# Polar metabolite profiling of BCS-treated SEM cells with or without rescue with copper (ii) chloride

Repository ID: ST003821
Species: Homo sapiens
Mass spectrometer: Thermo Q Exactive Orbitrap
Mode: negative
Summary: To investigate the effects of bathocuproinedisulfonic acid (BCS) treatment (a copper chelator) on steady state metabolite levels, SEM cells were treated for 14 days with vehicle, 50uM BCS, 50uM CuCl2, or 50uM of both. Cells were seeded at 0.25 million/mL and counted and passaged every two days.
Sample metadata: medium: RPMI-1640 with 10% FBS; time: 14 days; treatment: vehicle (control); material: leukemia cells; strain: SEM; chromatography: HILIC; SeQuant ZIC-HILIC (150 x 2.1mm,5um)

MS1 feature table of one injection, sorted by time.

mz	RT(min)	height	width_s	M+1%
834.905	6.35	3.6e5	12	-
185.118	6.35	2.3e5	15	-
113.024	6.35	2.3e5	9	-
262.988	6.35	1.9e5	14	-
269.249	6.35	1.1e5	6	-
394.744	6.37	3.0e5	6	-
129.092	6.37	5.8e5	130	-
71.014	6.37	4.0e5	32	-
762.974	6.37	3.4e5	37	-
213.041	6.37	2.5e5	18	-
185.112	6.37	2.3e5	34	-
99.009	6.37	1.8e5	12	-
295.886	6.37	1.5e5	7	-
203.017	6.37	1.3e5	9	-
359.062	6.39	1.1e5	10	-
185.155	6.40	2.4e5	49	-
343.967	6.40	2.2e5	13	-
201.982	6.40	2.0e5	7	-
137.024	6.40	1.9e5	13	-
277.145	6.40	1.8e5	107	-
123.994	6.40	9.9e4	6	-
115.076	6.42	1.2e6	130	-
84.444	6.42	2.6e5	9	-
137.036	6.42	2.0e5	22	-
201.113	6.42	1.7e5	15	-
352.015	6.44	1.3e6	65	-
203.083	6.44	6.2e5	21	-
350.004	6.44	2.9e5	17	-
80.780	6.44	2.8e5	9	-
274.998	6.44	2.7e5	12	-
391.184	6.44	2.5e5	9	-
398.806	6.44	2.4e5	3	-
153.946	6.44	1.6e5	15	-
322.981	6.44	1.5e5	7	-
117.056	6.44	1.3e5	7	-
197.913	6.44	1.2e5	10	-
136.040	6.44	1.2e5	6	-
139.010	6.44	1.1e5	7	-
399.960	6.44	9.5e4	4	-
169.087	6.47	2.1e5	46	-
417.950	6.47	1.8e5	15	-
444.973	6.47	1.5e5	10	-
154.058	6.49	1.3e6	19	-
395.167	6.49	3.9e5	10	-
112.985	6.49	2.5e5	46	-
85.029	6.49	2.3e5	9	-
166.015	6.49	2.0e5	40	-
154.002	6.49	2.0e5	7	-
230.986	6.49	1.9e5	24	-
269.249	6.49	1.5e5	15	-
292.965	6.49	9.9e4	22	-
148.044	6.52	4.7e5	16	-
153.992	6.52	2.7e5	4	-
158.127	6.52	2.4e5	16	-
177.092	6.52	1.3e5	22	-
333.019	6.52	1.1e5	7	-
394.750	6.54	2.5e5	3	-
84.333	6.54	8.0e5	40	-
171.139	6.54	7.8e5	126	-
115.040	6.54	6.6e5	113	-
363.015	6.54	3.4e5	12	-
95.014	6.54	1.9e5	24	-
150.002	6.54	1.9e5	10	-
99.008	6.54	1.8e5	9	-
510.018	6.54	1.6e5	9	-
305.052	6.54	1.6e5	9	-
213.186	6.54	1.5e5	13	-
87.996	6.54	1.5e5	6	-
205.160	6.54	1.4e5	6	-
277.944	6.54	1.1e5	6	-
221.015	6.57	1.1e5	6	-
372.994	6.57	9.6e4	3	-
761.972	6.59	9.5e5	46	-
509.014	6.59	4.4e5	21	-
157.051	6.59	1.5e5	9	-
752.977	6.59	1.3e5	10	-
125.002	6.59	1.1e5	9	-
780.953	6.62	8.9e5	44	-
458.903	6.62	8.6e5	56	-
561.989	6.62	3.0e5	25	-
154.996	6.62	2.2e5	7	-
154.003	6.62	2.1e5	7	-
303.045	6.62	1.9e5	37	-
136.040	6.62	1.9e5	6	-
154.048	6.62	1.4e5	33	-
96.009	6.62	1.3e5	18	-
317.043	6.62	1.2e5	15	-
199.018	6.62	1.2e5	6	-
295.885	6.62	1.2e5	12	-
127.004	6.62	1.2e5	6	-
294.983	6.62	1.2e5	11	-
143.035	6.62	1.1e5	15	-
199.134	6.62	1.1e5	13	-
84.554	6.62	1.0e5	7	-
275.028	6.64	3.7e5	9	-
196.041	6.64	3.2e5	52	-
394.750	6.64	2.7e5	9	-
108.003	6.64	1.8e5	21	-
145.051	6.64	1.5e5	15	-
398.799	6.64	1.3e5	17	-
